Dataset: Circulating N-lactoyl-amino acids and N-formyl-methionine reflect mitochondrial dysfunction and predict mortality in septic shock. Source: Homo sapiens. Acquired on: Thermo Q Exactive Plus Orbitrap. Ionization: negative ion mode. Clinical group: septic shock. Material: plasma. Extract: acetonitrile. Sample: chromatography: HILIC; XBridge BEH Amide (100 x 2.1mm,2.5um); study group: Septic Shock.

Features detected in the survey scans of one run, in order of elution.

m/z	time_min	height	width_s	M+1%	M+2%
129.019	2.93	8.0e5	7	-	-
239.042	2.93	5.6e5	10	-	-
151.017	2.93	3.9e5	10	-	-
99.009	2.93	3.7e5	7	-	-
87.045	2.93	3.6e5	39	-	-
151.048	2.93	1.8e5	13	-	-
524.197	2.93	9.1e4	12	-	-
717.186	2.93	6.3e4	10	-	-
371.022	2.93	6.1e4	11	-	-
119.068	2.93	5.5e4	21	-	-
374.032	2.93	5.3e4	7	-	-
232.950	2.93	3.5e4	6	-	-
303.078	2.95	1.8e5	10	-	-
303.075	2.95	1.5e5	12	-	-
407.045	2.95	6.8e4	10	-	-
362.078	2.95	5.6e4	11	-	-
150.020	2.95	5.4e4	12	-	-
213.078	2.95	5.4e4	48	-	-
416.022	2.95	3.6e4	11	-	-
304.056	2.97	5.0e5	11	-	-
264.034	2.97	4.1e5	12	-	-
352.066	2.97	2.6e5	15	-	-
242.052	2.97	2.3e5	11	-	-
236.004	2.97	1.5e5	16	-	-
133.051	2.97	1.3e5	24	-	-
90.010	2.97	8.5e4	29	-	-
435.040	2.97	7.6e4	10	-	-
398.078	2.97	6.2e4	10	-	-
421.184	2.97	5.5e4	18	-	-
617.283	2.97	5.0e4	7	-	-
126.019	2.97	3.6e4	10	-	-
543.171	2.99	7.5e5	13	28	7
250.951	2.99	4.5e5	13	-	-
246.044	2.99	4.4e5	11	12	-
108.020	2.99	2.6e5	12	-	-
233.029	2.99	2.6e5	13	-	-
505.194	2.99	2.5e5	16	29	-
341.015	2.99	2.5e5	11	-	-
236.043	2.99	2.2e5	16	-	-
269.089	2.99	2.1e5	11	-	-
